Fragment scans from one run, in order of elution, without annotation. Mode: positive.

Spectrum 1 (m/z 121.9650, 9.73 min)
masses = [103.956, 105.070, 120.075, 121.965];
heights = [9.8, 8.6, 9.5, 100.0];

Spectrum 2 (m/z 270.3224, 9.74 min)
masses = [133.103, 147.020, 148.089, 159.134, 169.106, 211.047, 230.142, 232.107, 268.228];
heights = [45.3, 60.4, 43.4, 100.0, 43.4, 67.9, 54.7, 39.6, 67.9];

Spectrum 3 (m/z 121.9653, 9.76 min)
masses = [100.949, 105.071, 121.965];
heights = [3.7, 6.2, 100.0];

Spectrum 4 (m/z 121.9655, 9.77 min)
masses = [121.964, 122.074, 122.094];
heights = [100.0, 6.8, 35.7];

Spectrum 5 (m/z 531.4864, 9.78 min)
masses = [101.072, 121.064, 138.906, 169.003, 172.094, 190.900, 197.041, 218.925, 226.951, 233.025, 277.830, 292.103, 317.933, 333.181, 361.161, 380.117, 449.909, 471.071, 487.283, 494.481, 509.305, 523.544, 527.797, 528.305, 528.386, 529.192, 529.226, 529.376, 531.489];
heights = [7.8, 1.6, 1.4, 1.9, 1.9, 1.3, 1.4, 1.8, 4.0, 2.3, 2.0, 1.4, 2.3, 1.9, 2.0, 1.6, 2.3, 2.2, 3.1, 3.1, 1.7, 1.6, 1.3, 2.5, 3.0, 1.3, 1.5, 8.1, 100.0];

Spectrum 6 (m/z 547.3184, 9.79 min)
masses = [156.949, 160.908, 166.073, 190.905, 211.041, 215.075, 215.110, 221.054, 233.019, 281.296, 298.344, 298.366, 309.338, 311.132, 341.192, 413.334, 478.961, 479.326, 480.325, 480.359, 487.357, 500.335, 503.298, 504.882, 544.432, 544.548, 545.321, 545.366, 545.390, 545.488, 545.562, 547.317];
heights = [7.8, 5.3, 7.5, 14.3, 10.3, 9.0, 16.8, 6.9, 5.6, 5.9, 6.2, 11.5, 5.3, 9.3, 6.2, 5.0, 5.6, 100.0, 12.8, 9.3, 6.2, 6.2, 5.0, 5.3, 7.5, 6.5, 6.2, 30.2, 25.2, 6.9, 5.3, 18.4];

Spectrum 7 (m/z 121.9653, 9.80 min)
masses = [83.058, 121.965];
heights = [3.5, 100.0];

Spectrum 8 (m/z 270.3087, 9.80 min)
masses = [86.099, 135.000, 190.123, 224.121, 230.142, 230.182, 231.069, 252.150];
heights = [100.0, 57.2, 48.6, 51.4, 45.7, 45.7, 94.3, 62.9];

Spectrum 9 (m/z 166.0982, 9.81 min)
masses = [124.086, 125.090, 148.085, 166.097];
heights = [82.1, 7.4, 6.4, 100.0];

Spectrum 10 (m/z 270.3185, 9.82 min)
masses = [85.099, 131.112, 148.091, 151.114, 177.129, 195.172, 198.189, 230.142, 247.003, 253.136, 254.073, 270.319];
heights = [3.7, 3.7, 9.2, 3.6, 3.9, 3.4, 4.7, 13.3, 3.2, 6.4, 9.0, 100.0];

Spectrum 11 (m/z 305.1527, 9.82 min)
masses = [80.949, 91.052, 101.068, 113.058, 133.072, 193.123, 212.240, 213.248, 230.071, 264.163, 303.140, 303.185, 305.156];
heights = [6.8, 3.5, 5.9, 7.3, 3.5, 7.3, 10.3, 10.8, 7.5, 7.5, 4.6, 7.3, 100.0];

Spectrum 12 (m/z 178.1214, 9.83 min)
masses = [91.055, 95.061, 108.960, 119.049, 123.089, 135.055, 135.091, 138.098, 148.085, 178.122];
heights = [11.9, 3.2, 3.0, 10.4, 3.3, 3.2, 4.1, 4.6, 3.3, 100.0];

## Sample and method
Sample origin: Homo sapiens
Mass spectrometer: maXis impact HD
Sample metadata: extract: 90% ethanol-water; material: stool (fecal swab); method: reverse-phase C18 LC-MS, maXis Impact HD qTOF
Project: American Gut Phase 1 - Metabolomics
Tags: human, stool, fecal, metabolome
Repository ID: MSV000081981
